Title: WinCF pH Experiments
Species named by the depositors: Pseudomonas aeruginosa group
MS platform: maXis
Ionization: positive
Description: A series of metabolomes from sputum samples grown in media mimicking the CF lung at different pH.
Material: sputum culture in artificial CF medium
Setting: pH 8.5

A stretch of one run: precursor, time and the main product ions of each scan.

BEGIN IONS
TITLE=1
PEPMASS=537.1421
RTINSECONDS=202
126.0675 13
129.1026 13
139.0567 13
159.0160 18
172.1424 16
177.0214 18
181.1000 13
189.8957 13
196.0339 13
197.0455 14
204.0321 12
205.0191 76
223.0266 100
224.0367 22
241.0360 65
254.1228 14
283.1480 21
292.7715 12
332.8951 13
352.1449 13
371.0817 37
372.0815 18
375.1341 13
389.0867 19
391.0914 12
401.1243 12
412.0827 14
515.0197 13
END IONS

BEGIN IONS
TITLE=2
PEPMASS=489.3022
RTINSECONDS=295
159.0852 27
173.0901 21
181.1077 23
191.0421 23
207.1413 21
230.0849 21
233.0524 27
236.1152 18
261.1031 21
275.0613 23
277.6951 30
302.8803 29
328.9638 23
353.2307 21
366.2222 20
401.1395 28
410.9409 17
413.2657 48
414.2639 17
424.2439 18
426.2853 19
431.3041 28
435.1674 18
470.2933 19
471.2944 20
472.3111 26
487.2978 31
489.2991 100
END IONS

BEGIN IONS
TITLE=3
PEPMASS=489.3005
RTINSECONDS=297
112.1137 16
143.1174 15
154.0854 15
164.9167 15
175.0859 19
180.9043 16
185.1344 21
199.1041 18
243.8751 17
249.1087 14
260.1754 16
261.1125 34
275.0644 15
295.2077 16
324.8734 27
326.8829 16
340.8404 20
342.2915 19
367.1811 17
376.2139 16
395.2487 15
395.2883 15
413.2699 37
414.2798 19
437.1971 18
453.0917 14
470.2837 19
489.2973 100
END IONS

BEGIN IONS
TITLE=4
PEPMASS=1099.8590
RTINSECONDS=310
243.1120 7
244.0210 6
308.1927 5
379.0415 7
439.0403 5
488.0875 5
508.7355 5
520.5139 6
538.9152 43
539.9151 25
540.0684 6
540.5200 5
540.9127 100
541.9119 33
542.9094 66
543.9129 23
544.6097 6
544.9041 8
557.9484 5
560.8994 19
561.8970 11
562.8961 21
564.9188 8
584.8745 5
586.8809 5
654.8511 6
860.5536 5
995.0773 6
END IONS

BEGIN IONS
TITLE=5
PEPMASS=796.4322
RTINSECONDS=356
134.0901 9
142.9395 10
185.9635 8
200.1691 8
245.2217 9
263.2497 9
265.2441 9
299.2736 25
303.2296 100
304.2362 23
307.1021 8
321.2455 9
323.2246 9
337.2031 16
350.8852 9
361.2791 8
381.1740 11
382.2614 11
385.3106 9
401.1760 9
415.2094 8
419.2382 9
429.3203 13
483.1388 8
521.0732 8
523.3309 9
599.4697 8
703.1096 8
END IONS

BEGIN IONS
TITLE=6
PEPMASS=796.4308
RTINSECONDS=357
133.0860 18
140.1369 11
207.0728 14
263.2404 12
272.2368 14
289.3020 13
298.2705 19
303.2290 100
304.2340 21
317.2729 11
321.2413 13
332.1263 13
337.2721 11
339.2463 13
339.3708 16
362.9052 14
381.2589 12
401.1900 13
416.8617 12
417.1745 11
417.2230 13
437.1937 38
439.0326 11
496.9199 14
560.2900 12
597.0527 14
599.4205 13
639.0321 12
END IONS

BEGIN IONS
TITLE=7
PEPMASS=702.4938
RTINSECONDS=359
86.1013 6
116.8352 5
142.9345 6
159.1906 6
164.0068 6
231.0720 5
250.1297 6
252.1710 7
258.9907 5
263.1629 6
270.2789 5
285.2991 7
286.2785 10
288.2886 100
289.2933 26
290.2994 6
308.2209 8
319.0918 6
321.2509 6
337.1661 8
344.0410 5
424.1416 5
437.1956 9
438.1933 8
442.1117 6
557.1793 5
589.5524 5
598.3694 5
END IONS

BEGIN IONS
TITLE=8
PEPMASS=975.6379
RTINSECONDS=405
104.1041 11
184.0726 56
184.0976 13
186.0745 11
198.0550 11
313.2736 33
314.2888 9
335.2201 14
339.2934 18
436.2823 37
437.3060 12
454.2919 100
455.2973 23
496.3386 30
497.3402 13
498.2500 14
518.3173 33
519.3305 19
522.3520 99
523.3613 38
524.3045 10
524.3564 12
544.3425 19
573.2759 9
592.3434 14
696.2527 10
794.1464 9
938.4336 11
END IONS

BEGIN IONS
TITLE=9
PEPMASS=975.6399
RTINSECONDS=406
104.1050 9
184.0738 44
184.0993 10
184.1245 14
185.0752 9
213.8465 9
313.2763 13
318.2651 8
431.2908 10
436.2865 17
454.2935 35
455.2895 16
459.2462 9
496.3399 38
496.3959 9
498.2589 12
518.3224 41
519.3245 29
520.3364 9
522.3547 100
523.3589 42
524.2928 15
544.3455 15
544.4296 10
546.2938 9
564.0699 9
661.3435 9
973.5190 12
END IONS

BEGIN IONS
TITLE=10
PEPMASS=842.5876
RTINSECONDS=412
86.0957 4
104.1052 2
104.1242 3
106.1093 2
146.9775 6
147.0249 2
184.0705 15
186.0716 2
199.0958 3
367.2729 2
398.2979 2
463.2868 2
478.1003 2
485.2639 24
486.2698 11
502.4027 2
518.3143 3
522.3531 4
523.3619 2
541.8628 2
544.3375 100
545.3378 35
545.4327 3
546.2851 5
546.3411 7
547.3378 2
560.3148 2
780.5859 2
END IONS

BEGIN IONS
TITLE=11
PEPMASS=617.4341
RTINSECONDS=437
102.0654 7
133.0858 12
155.0963 8
184.0784 8
191.1464 7
216.1693 9
230.1511 7
261.0419 11
266.2156 8
271.9840 11
282.7194 7
291.1867 8
303.1361 7
317.2075 35
318.2122 20
319.2224 24
321.2408 100
322.2445 11
337.2351 10
341.3040 58
341.3617 7
342.1730 8
342.3069 21
358.2769 7
408.2251 9
412.3118 7
416.2566 9
583.3216 23
END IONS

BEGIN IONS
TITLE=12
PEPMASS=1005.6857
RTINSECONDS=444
104.1067 4
184.0756 5
185.0778 4
255.1788 4
303.1191 4
336.1230 3
428.2535 3
434.9311 4
465.3297 4
483.3293 6
485.1851 3
485.3340 3
519.9886 4
524.3721 100
524.4561 4
524.4920 5
525.2444 5
525.3741 43
526.2858 16
526.3785 10
527.2914 11
546.3541 9
581.1410 3
620.3171 3
705.3347 4
706.2641 5
716.2199 4
750.3992 4
END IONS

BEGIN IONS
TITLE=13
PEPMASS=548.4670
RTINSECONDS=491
104.1051 18
119.0845 47
133.0622 26
135.0822 14
159.1152 13
165.1607 14
184.0697 33
219.1745 53
219.2284 15
240.1796 15
242.9230 13
250.0980 16
259.1600 14
263.2046 18
265.2111 16
270.2774 100
271.2784 27
271.3200 16
279.1676 16
295.2487 16
301.1494 15
302.1229 14
305.2106 22
351.1376 16
352.2299 16
545.4034 14
546.4065 22
548.4709 59
END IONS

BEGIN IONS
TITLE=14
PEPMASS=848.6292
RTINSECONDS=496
88.0472 9
103.1207 9
104.1102 9
133.0858 18
135.1001 10
171.0642 11
171.1188 11
177.1095 11
184.0743 100
193.1223 10
204.0846 31
229.1935 10
259.0997 9
265.2115 10
285.2771 16
341.3072 9
348.1572 9
379.1622 9
479.3839 9
506.2780 9
553.2538 9
572.8713 9
603.5353 10
649.6537 9
661.7120 12
684.6519 10
845.7122 19
848.6365 11
END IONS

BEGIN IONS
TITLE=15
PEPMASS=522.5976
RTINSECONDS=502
87.1002 9
110.0397 9
139.1080 9
154.0954 9
175.1439 10
182.0855 9
184.0742 14
185.0129 11
202.8664 10
207.1070 12
207.2100 9
221.1074 9
234.0853 9
270.2781 9
270.3214 9
277.1819 9
279.1579 9
293.2065 12
309.3142 10
319.3333 12
333.2355 11
341.2041 10
373.2782 10
379.2431 10
383.3538 20
384.3549 9
420.2165 9
522.5943 100
END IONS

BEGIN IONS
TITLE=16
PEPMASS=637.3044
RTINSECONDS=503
111.1140 15
155.1037 14
163.0153 15
177.1092 17
184.0763 15
209.1170 16
215.0601 17
229.1539 15
239.0435 21
286.3171 15
305.2490 28
307.2239 18
309.1993 16
336.2611 20
337.0270 15
337.2789 16
339.2897 16
393.0892 42
413.0911 16
423.1387 16
469.1115 15
495.4034 15
503.8424 15
525.1802 70
526.1808 17
581.2410 100
582.2449 46
637.3055 51
END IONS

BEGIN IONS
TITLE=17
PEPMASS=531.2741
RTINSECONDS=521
78.0463 12
85.0218 8
86.0938 8
102.9368 8
105.0674 12
119.0839 100
120.0127 9
120.0906 16
128.1041 8
133.0629 15
147.0825 8
187.1494 8
190.0403 8
191.0913 7
205.0919 9
206.0923 8
207.1553 7
232.1516 8
235.0622 8
235.1872 9
249.1556 7
263.1259 18
266.0759 8
289.1290 8
347.0927 7
419.1815 8
428.3639 8
446.3005 7
END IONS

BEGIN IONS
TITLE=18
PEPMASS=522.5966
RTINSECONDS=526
104.1060 4
125.0005 4
133.0882 7
135.1208 6
155.0073 7
159.1178 4
174.0880 5
184.0726 6
185.0724 6
185.2022 6
193.0890 8
228.1382 5
238.2367 7
238.2582 6
247.1644 5
251.1241 4
268.3151 5
270.3314 7
272.3120 5
281.2042 8
303.2125 5
333.0069 5
395.1463 4
405.2947 6
452.1912 5
456.2073 4
520.3285 5
522.5961 100
END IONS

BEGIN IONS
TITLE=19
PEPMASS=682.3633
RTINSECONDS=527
84.0769 14
123.1119 15
151.0826 16
165.0215 20
184.0920 15
203.9863 17
253.2833 17
295.1499 15
298.8703 15
338.0250 19
374.2966 17
385.2592 18
403.2871 16
407.2620 15
418.3888 17
470.1233 15
525.1780 18
526.1811 33
527.2070 17
574.8135 16
581.2483 69
582.2450 100
583.2503 22
637.6505 15
638.3101 57
639.3101 20
643.3127 14
652.3818 15
END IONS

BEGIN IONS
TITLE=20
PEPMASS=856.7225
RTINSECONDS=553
108.0490 14
184.0719 100
185.0723 13
195.0994 13
202.0291 13
204.0885 14
280.2939 14
292.2954 41
310.3135 22
329.0465 14
384.3777 14
471.3047 13
500.9731 15
515.2576 13
575.3900 15
602.5336 21
611.5697 13
646.6439 14
648.6246 18
655.3752 13
658.6424 29
659.6572 22
676.6517 15
677.6546 15
794.6083 18
838.7181 16
853.6721 22
854.6805 15
END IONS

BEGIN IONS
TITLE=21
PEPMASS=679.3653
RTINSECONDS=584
140.0877 10
142.0970 9
183.1308 9
215.1416 10
216.1445 10
223.0497 25
224.0557 10
241.1918 14
271.2054 55
272.2201 9
279.1149 27
286.3152 10
292.2935 18
292.3567 9
335.1770 43
453.1277 26
509.1866 100
510.1869 15
510.5769 12
511.1919 12
537.4509 9
565.2465 35
566.2454 27
618.4116 11
621.3139 67
622.3185 12
643.2942 23
677.4288 25
END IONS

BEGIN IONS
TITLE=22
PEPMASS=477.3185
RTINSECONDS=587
77.0364 17
89.9523 17
108.0572 18
113.0629 23
125.0832 14
126.0605 29
135.0442 25
136.0906 14
153.0529 64
159.1190 14
163.1524 14
164.1085 17
171.0629 39
173.0900 15
182.1336 17
200.1180 14
213.0476 14
240.1118 15
268.2107 14
306.1314 21
365.1955 52
366.1961 16
376.3219 15
417.2937 28
419.2672 14
465.9987 16
475.3716 17
477.3199 100
END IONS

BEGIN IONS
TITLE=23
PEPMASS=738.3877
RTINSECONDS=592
118.0840 100
119.0881 23
122.0683 15
122.1013 16
147.1137 13
148.1232 13
159.0848 14
184.0710 64
250.1918 17
317.2046 14
317.2400 15
321.2107 14
335.1737 24
337.2527 14
347.2867 21
350.2699 19
401.3056 14
413.2724 24
415.3033 18
468.3523 23
509.1845 28
511.2485 15
565.2510 33
566.2480 14
575.4906 15
621.3098 62
622.3101 33
623.3042 14
END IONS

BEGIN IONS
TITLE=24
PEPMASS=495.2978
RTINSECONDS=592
102.0913 13
104.0692 11
109.1010 13
123.9113 10
124.0862 16
125.0735 11
125.0891 12
132.1081 11
133.0832 11
151.1115 13
171.1130 11
176.0865 14
206.1149 12
268.2978 20
287.2355 16
287.3130 13
337.3111 10
363.1915 12
385.2621 10
398.3643 11
403.3590 12
405.3257 11
434.0100 10
460.8116 12
475.3994 11
493.2180 10
493.3487 14
495.2967 100
END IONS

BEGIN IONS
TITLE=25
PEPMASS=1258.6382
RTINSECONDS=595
184.0730 7
203.1099 8
215.1389 7
232.9976 8
235.2057 7
255.2325 7
284.2054 8
451.4051 7
464.3226 7
468.3275 7
536.5056 7
541.5710 9
557.0146 7
600.5007 7
621.3099 100
621.3835 9
621.4182 9
622.3198 30
623.3208 7
636.4433 7
638.3327 18
641.4587 12
643.2936 18
698.4667 7
784.5225 7
837.6918 8
851.6610 8
855.7324 7
END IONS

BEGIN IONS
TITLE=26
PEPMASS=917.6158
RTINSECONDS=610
259.1688 21
267.9989 23
284.0029 32
415.1780 51
471.2376 75
472.2407 40
482.5353 67
483.5293 19
510.5691 18
522.6031 22
527.3000 100
528.3051 28
581.2463 67
582.2396 21
583.3615 22
619.2922 26
620.3035 21
637.3065 48
657.3602 35
658.3712 27
675.3662 21
676.3530 26
693.3632 43
694.3734 20
694.4343 19
731.4203 44
732.4146 39
749.4269 51
END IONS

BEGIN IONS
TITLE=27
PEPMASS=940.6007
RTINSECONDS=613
235.8951 11
267.0107 14
268.1748 11
288.9838 13
303.9742 11
369.2141 12
460.3857 12
464.2281 11
483.5396 13
522.5991 19
529.3080 11
562.7338 11
620.3014 19
638.2911 16
657.3704 11
676.3776 13
684.3956 12
694.3688 17
695.3743 16
734.4206 12
785.6137 10
794.5256 11
808.5046 11
882.7402 11
937.9222 13
938.6234 14
938.9704 12
940.5935 100
END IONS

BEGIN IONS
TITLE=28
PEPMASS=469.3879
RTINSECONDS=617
83.0810 7
86.0939 7
89.0328 10
112.0906 9
118.0890 9
123.0722 7
125.0872 7
136.0513 8
137.1293 7
206.1582 8
226.2655 8
234.0214 7
240.2724 8
254.2475 23
254.2912 13
255.2513 17
285.2810 14
286.3038 7
307.2897 7
355.3033 9
397.3859 9
432.3976 7
434.3052 8
451.3376 8
466.4991 9
466.5371 8
466.5620 8
469.3843 100
END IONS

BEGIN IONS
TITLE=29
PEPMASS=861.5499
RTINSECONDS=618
145.0493 18
184.0726 81
292.2965 25
308.0708 17
323.1883 26
415.1743 40
416.1812 24
471.2396 69
472.2358 30
510.5626 23
522.6005 44
523.5984 18
527.2994 100
538.5869 19
577.5180 28
581.2397 57
582.2530 17
619.2864 31
637.2913 23
658.6595 19
659.6526 19
676.3507 18
731.4113 18
839.7173 19
857.8489 19
858.5195 17
859.5377 46
859.7115 21
END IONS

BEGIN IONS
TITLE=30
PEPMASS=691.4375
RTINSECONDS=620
125.0715 13
149.0248 14
165.1261 14
167.0937 13
187.0733 12
207.0553 13
218.1524 13
223.0970 12
239.1547 12
251.0913 46
252.0912 21
252.2660 14
264.2658 15
269.1010 34
338.3433 20
354.3684 38
472.2415 12
482.5230 20
519.2885 18
579.3098 14
615.4986 12
631.4201 31
640.6451 14
688.4787 25
688.6210 14
688.6663 14
689.6099 16
691.4405 100
END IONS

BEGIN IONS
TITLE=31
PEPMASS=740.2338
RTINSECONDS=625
124.0929 5
132.1014 4
178.1582 4
183.1355 4
186.0794 6
198.1906 4
230.1358 4
243.2141 4
303.2778 4
331.1626 4
345.1954 5
363.2491 5
365.0339 5
397.3061 5
431.3477 4
444.1110 4
445.3644 4
449.0912 9
601.5385 5
603.5413 4
656.0109 5
699.0913 4
699.2075 100
700.2118 30
701.2087 72
702.2089 18
703.2007 4
717.2241 9
END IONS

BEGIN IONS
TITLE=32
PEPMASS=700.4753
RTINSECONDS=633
111.0451 16
114.0417 18
120.0848 14
122.0687 14
124.0837 35
135.1163 15
145.0982 15
181.1292 14
184.0734 29
197.0676 14
201.0924 15
226.0743 14
284.1286 15
285.0978 17
286.3276 15
320.1538 33
325.2251 14
333.1667 18
387.3000 15
415.4140 14
555.6087 14
605.5487 17
606.5588 20
640.4496 17
641.4483 16
697.3831 15
697.5170 17
700.4776 100
END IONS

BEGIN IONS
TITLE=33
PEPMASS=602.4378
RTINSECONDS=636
86.0939 19
95.0858 22
125.0984 19
150.0971 27
153.1248 18
164.1215 20
194.9914 20
195.1663 21
197.0760 18
205.1550 20
223.1072 20
225.0734 100
226.0743 18
238.1049 21
243.0906 20
255.0868 39
283.2280 19
301.1532 20
302.2926 22
360.1762 18
391.3190 24
433.3367 22
459.3762 19
493.2752 18
494.2868 21
587.5320 20
598.6304 21
602.4391 39
END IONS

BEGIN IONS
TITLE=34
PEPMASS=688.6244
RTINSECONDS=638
177.1096 10
184.0716 17
213.1178 9
219.0965 10
225.1311 10
235.1605 9
238.1481 10
249.9792 11
264.2673 8
297.2681 10
299.2386 9
307.1963 9
308.0923 9
311.3036 8
321.2513 9
355.1692 10
356.1851 12
406.3045 10
500.3738 11
522.5991 9
571.3931 9
591.4468 9
626.4623 9
643.4473 9
645.5972 8
686.4662 14
686.6579 16
688.6212 100
END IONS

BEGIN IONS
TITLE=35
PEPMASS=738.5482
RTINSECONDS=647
121.0998 7
124.0909 6
127.1409 7
136.9361 5
143.9773 7
149.0613 7
162.9266 7
173.1299 5
184.0757 9
197.0117 7
207.1190 6
294.1023 6
299.3206 6
327.2642 6
360.3307 5
451.3123 7
487.4469 6
495.3034 6
497.2740 9
501.4451 6
535.4315 7
581.5433 6
597.5428 12
601.5134 8
735.5314 6
736.5456 7
736.7665 9
738.5468 100
END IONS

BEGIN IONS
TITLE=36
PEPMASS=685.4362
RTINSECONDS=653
121.0979 17
125.0697 16
138.1348 16
164.0089 19
179.1277 17
185.1378 21
216.0736 16
216.1028 17
253.0721 17
268.2279 16
271.1594 16
271.1888 20
310.3121 19
313.3027 22
327.2543 16
346.2798 16
347.2237 19
348.3395 17
361.3021 17
368.3832 17
375.2480 16
377.2338 16
379.2402 17
401.2640 18
444.2218 19
451.3727 16
461.3945 16
685.4420 100
END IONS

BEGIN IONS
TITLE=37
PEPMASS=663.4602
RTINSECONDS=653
83.0831 4
85.1014 4
97.0986 4
149.1285 4
211.2012 4
247.2413 5
252.2698 21
253.2719 10
264.2681 100
265.2756 13
279.2915 4
282.2785 25
285.2461 4
292.3106 4
366.3698 6
384.3885 7
476.3776 4
482.5263 7
495.2603 6
496.2757 9
521.4561 9
521.5685 4
522.4617 6
607.3942 8
630.6134 13
631.6325 5
648.6330 4
660.6401 11
END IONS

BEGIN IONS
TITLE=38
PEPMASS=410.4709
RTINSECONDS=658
81.0676 12
85.0641 11
95.0839 14
107.1109 12
113.0926 11
119.0862 11
123.1229 13
125.0622 12
132.1062 18
139.0213 11
151.1437 11
184.0720 16
184.1379 11
189.1702 14
209.1948 14
214.2511 29
215.2645 11
242.2895 13
263.1984 11
277.2846 18
279.2277 11
308.1965 11
314.2739 11
350.1739 11
354.3412 11
391.3661 11
393.3860 14
410.4683 100
END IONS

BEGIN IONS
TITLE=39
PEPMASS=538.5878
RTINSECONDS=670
123.0718 7
123.1137 8
132.1172 7
150.0991 9
210.2161 9
212.2355 9
217.0876 9
228.2276 11
264.2729 8
281.2945 14
282.2782 33
282.3142 25
283.2796 12
284.2963 12
286.3060 19
299.3026 13
372.2639 7
382.1664 8
462.4687 7
492.5488 11
493.5568 10
498.4924 7
520.5839 12
521.5779 11
536.3339 8
536.5698 61
536.6101 74
538.5891 100
END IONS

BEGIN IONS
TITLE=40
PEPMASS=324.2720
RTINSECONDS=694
84.0824 9
95.0878 8
98.0728 6
99.0145 7
100.0175 6
105.0697 6
116.0502 8
123.0833 6
126.0362 6
128.0502 8
133.0975 6
137.1271 6
139.0753 7
150.0655 7
172.1083 6
179.1417 7
182.0910 6
189.0828 6
202.1339 8
202.8779 7
224.1507 7
235.1694 7
240.1183 6
254.1670 6
278.1394 7
278.2090 6
322.2632 6
324.2715 100
END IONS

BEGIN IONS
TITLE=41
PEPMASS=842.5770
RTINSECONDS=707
100.1167 17
145.1028 16
146.9814 24
166.0957 15
175.1096 14
181.0461 17
184.0723 65
185.0815 20
221.1345 14
253.2104 15
285.1612 16
300.1980 16
329.1979 15
346.1665 15
347.1663 24
391.2516 15
459.3841 14
489.4411 16
519.3174 14
644.6060 15
780.5834 21
782.5425 14
784.6115 14
796.6003 17
839.6862 19
839.8217 20
840.8207 24
842.5712 100
END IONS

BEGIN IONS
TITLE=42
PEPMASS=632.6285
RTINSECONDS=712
113.1367 8
124.0818 9
153.0924 8
177.1566 7
179.0826 7
197.1508 9
208.1778 9
211.2031 8
227.0401 9
252.2679 19
262.0960 7
264.2665 100
265.2702 12
265.7808 7
278.1187 7
282.2773 28
283.2842 7
307.2682 7
309.0898 7
321.2430 7
324.3501 7
449.3120 7
588.3209 7
588.5138 8
618.6129 8
629.3789 12
629.6283 8
630.5245 7
END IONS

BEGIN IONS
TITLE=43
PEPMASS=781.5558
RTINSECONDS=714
75.9739 7
81.0657 8
86.0974 11
132.9847 8
137.0917 7
144.0772 8
144.1106 9
175.1462 10
184.0733 100
191.0307 8
247.1295 9
255.2289 7
259.2844 8
286.3167 8
320.1540 7
321.1493 8
391.2550 7
522.5527 13
572.5222 7
615.3845 7
643.5305 10
645.4886 10
658.6046 8
661.6025 10
683.5930 14
684.5784 12
701.6054 8
779.7656 8
END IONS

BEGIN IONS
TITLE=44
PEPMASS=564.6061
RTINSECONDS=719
101.0940 13
135.1534 15
137.1016 13
172.0745 12
178.1349 12
185.0808 15
240.2664 11
260.2081 13
264.2693 34
282.2737 24
282.3140 31
284.1859 17
284.2896 36
285.2894 17
298.3555 11
310.3153 17
335.1293 16
380.8325 11
387.2484 14
395.2102 12
473.4357 13
510.5613 15
520.5815 26
522.5617 54
523.5621 52
561.3863 12
562.5326 26
564.6079 100
END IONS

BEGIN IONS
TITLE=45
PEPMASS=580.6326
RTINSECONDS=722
83.0611 13
87.0649 13
97.0967 21
124.0837 13
125.1361 12
135.1138 13
149.1368 12
180.1459 15
254.2821 67
255.2834 20
270.2330 12
282.3132 42
283.2545 14
283.3236 14
297.3463 11
316.2750 15
361.1688 12
369.3939 12
408.3337 12
422.2480 12
447.4103 13
492.5658 31
493.5522 24
500.4840 12
536.5803 100
537.5793 56
538.5746 27
539.5860 12
END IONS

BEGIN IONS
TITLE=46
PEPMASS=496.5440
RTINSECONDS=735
83.0575 10
85.1008 12
113.1370 9
125.0695 9
135.1158 9
215.1334 11
218.8110 11
224.7880 9
256.2724 11
258.2884 17
259.2852 12
268.3089 12
269.2930 11
272.1942 10
280.2918 9
282.3155 9
295.7720 10
319.1524 9
331.9597 10
377.2987 11
429.3281 10
451.4014 10
452.4368 9
478.5357 18
478.6528 9
481.4969 10
494.5674 24
496.5484 100
END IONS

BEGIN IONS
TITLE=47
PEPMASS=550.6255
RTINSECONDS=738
81.0675 12
123.1170 11
151.9044 11
159.0749 11
161.0642 12
226.2511 23
242.2849 21
252.2710 10
254.2808 45
255.2873 16
257.2624 14
264.2693 44
268.2973 15
271.1287 10
282.3112 38
283.3110 12
296.3364 11
299.1275 10
324.3502 11
364.3865 10
464.5205 11
476.2150 10
499.4698 10
503.4895 11
506.5612 10
547.4795 15
548.4938 12
550.6210 100
END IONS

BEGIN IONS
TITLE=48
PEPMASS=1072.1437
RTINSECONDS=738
215.0891 2
233.8629 2
262.0221 2
395.8335 2
482.5693 2
533.5005 2
536.5760 100
536.6922 2
537.5796 47
538.5784 11
540.8489 2
546.4803 2
854.6850 2
END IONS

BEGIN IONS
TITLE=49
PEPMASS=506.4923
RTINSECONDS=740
82.9903 39
109.0990 38
110.1073 44
124.0863 41
124.1084 36
125.0691 37
154.1001 39
155.0813 36
167.1449 38
177.0878 42
192.1120 38
221.1927 36
238.2546 82
250.2509 61
253.2733 44
258.2792 54
266.2834 40
282.3145 57
286.3104 61
310.3528 42
391.3141 44
419.2382 36
419.3051 49
447.2986 100
459.3409 35
492.5592 93
504.5126 94
506.4882 35
END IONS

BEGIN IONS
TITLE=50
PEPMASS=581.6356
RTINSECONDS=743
150.1385 9
175.1492 9
195.1023 9
201.1571 8
250.3089 9
254.2844 22
255.2847 10
256.2554 8
264.2798 8
270.3124 7
282.3156 64
283.3172 9
285.3293 7
293.2133 10
312.3140 8
337.1405 8
410.4735 9
425.2107 7
489.3535 10
492.5503 30
510.5594 14
524.5722 7
536.5759 100
537.2316 8
537.5788 77
538.5800 59
579.3505 9
579.4557 8
END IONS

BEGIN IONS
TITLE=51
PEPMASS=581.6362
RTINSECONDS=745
85.0991 11
86.1005 12
95.0821 11
112.1203 11
115.0801 12
118.0893 11
124.1222 10
153.0906 9
177.1599 11
254.2861 51
255.2879 16
257.2634 10
258.2814 9
280.2921 12
282.3127 38
283.3103 11
284.3569 10
301.1537 12
363.2580 12
387.1977 10
415.1675 10
476.7028 9
492.5552 20
522.5195 10
536.5776 100
537.5787 47
538.5862 19
581.6430 10
END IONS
